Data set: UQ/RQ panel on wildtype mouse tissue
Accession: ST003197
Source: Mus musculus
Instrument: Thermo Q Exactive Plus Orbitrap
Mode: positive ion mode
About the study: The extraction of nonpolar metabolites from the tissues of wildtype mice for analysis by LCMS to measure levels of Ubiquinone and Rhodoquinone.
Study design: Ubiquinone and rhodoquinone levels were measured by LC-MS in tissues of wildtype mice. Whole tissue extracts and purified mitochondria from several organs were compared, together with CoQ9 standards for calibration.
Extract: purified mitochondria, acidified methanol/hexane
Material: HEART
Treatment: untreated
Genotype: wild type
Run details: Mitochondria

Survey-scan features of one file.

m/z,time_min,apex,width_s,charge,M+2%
624.459,4.10,1.7e4,7,-,-
609.360,4.10,1.7e4,7,-,-
774.596,4.11,5.6e4,30,-,-
804.611,4.11,3.4e4,5,-,-
618.425,4.11,3.0e4,6,-,-
632.636,4.11,2.7e4,8,-,-
721.479,4.11,2.6e4,6,-,-
908.531,4.11,2.5e4,10,-,-
646.469,4.11,2.0e4,7,-,-
801.589,4.11,1.8e4,4,-,-
635.467,4.12,6.7e4,10,-,-
645.494,4.12,4.7e4,9,-,-
714.541,4.12,3.9e4,8,-,-
615.476,4.12,3.5e4,10,-,-
753.516,4.12,2.8e4,7,-,-
795.460,4.12,2.5e4,9,-,-
779.216,4.12,2.2e4,2,-,-
650.494,4.12,2.1e4,6,-,-
799.561,4.12,1.6e4,10,-,-
878.501,4.13,5.6e4,9,-,-
736.542,4.13,5.6e4,4,1,-
832.641,4.13,4.7e4,18,-,-
660.490,4.13,4.2e4,15,-,-
876.668,4.13,3.8e4,17,1,-
640.552,4.13,3.7e4,7,-,-
802.609,4.13,2.5e4,4,-,-
630.469,4.13,2.5e4,6,-,-
862.656,4.13,2.4e4,17,-,-
710.492,4.13,2.2e4,10,-,-
623.459,4.13,1.8e4,7,2,-
712.575,4.13,1.7e4,7,-,-
622.446,4.13,1.7e4,11,-,-
605.478,4.13,1.7e4,13,-,-
614.481,4.14,7.1e4,31,-,-
616.466,4.14,5.8e4,31,-,-
643.527,4.14,4.1e4,5,-,-
629.514,4.14,4.0e4,11,-,-
920.702,4.14,3.5e4,20,-,-
674.501,4.14,3.5e4,11,-,-
879.487,4.14,2.9e4,8,-,-
740.546,4.14,2.6e4,6,-,-
795.439,4.14,2.3e4,8,-,-
607.474,4.14,2.3e4,9,-,-
774.450,4.14,2.2e4,6,-,-
636.488,4.15,3.3e4,7,-,-
696.531,4.15,2.9e4,8,-,-
803.597,4.15,2.3e4,5,-,-
634.984,4.15,1.8e4,11,-,-
693.524,4.16,5.9e4,5,2,-
670.514,4.16,4.6e4,11,-,-
742.550,4.16,4.5e4,17,-,-
728.597,4.16,4.3e4,4,-,-
715.538,4.16,3.2e4,7,-,-
671.506,4.16,3.1e4,16,-,-
845.615,4.16,2.1e4,5,-,-
721.467,4.16,1.9e4,4,-,-
827.611,4.16,1.9e4,6,-,-
641.470,4.16,1.9e4,8,-,-
821.604,4.16,1.6e4,4,-,-
751.572,4.17,6.7e4,11,2,-
676.408,4.17,5.5e4,4,-,-
782.579,4.17,3.3e4,3,-,-
649.396,4.17,3.2e4,4,-,-
936.555,4.17,3.1e4,5,-,-
737.555,4.17,2.5e4,8,-,-
762.581,4.17,2.4e4,9,-,-
699.407,4.17,1.8e4,13,-,-
700.551,4.18,7.2e4,16,-,-
606.471,4.18,6.3e4,9,2,-
687.548,4.18,4.9e4,13,-,-
867.649,4.18,4.6e4,10,-,-
689.521,4.18,4.4e4,14,-,-
608.480,4.18,3.0e4,7,-,-
613.506,4.18,2.7e4,15,-,-
925.679,4.18,2.7e4,4,-,-
773.579,4.18,2.4e4,9,-,-
731.423,4.18,2.3e4,14,-,-
890.643,4.18,2.0e4,4,-,-
914.644,4.18,2.0e4,7,-,-
744.583,4.19,6.4e4,15,1,-
723.047,4.19,5.7e4,12,-,-
665.007,4.19,5.2e4,12,-,-
643.527,4.19,4.9e4,19,-,-
630.616,4.19,3.7e4,9,-,-
839.128,4.19,3.7e4,14,-,-
740.557,4.19,2.9e4,5,-,-
682.494,4.19,2.6e4,7,-,-
643.363,4.19,2.5e4,6,-,-
831.611,4.19,2.4e4,4,-,-
669.405,4.19,2.4e4,5,-,-
864.663,4.19,2.3e4,4,-,-
697.513,4.19,2.2e4,7,-,-
884.672,4.19,2.1e4,4,-,-
708.027,4.19,1.9e4,12,-,-
722.045,4.19,1.8e4,9,-,-
888.639,4.19,1.8e4,5,1,-
781.084,4.20,4.9e4,9,2,-
704.523,4.20,4.0e4,22,-,-
703.544,4.20,2.7e4,3,-,-
833.615,4.20,2.3e4,7,-,-
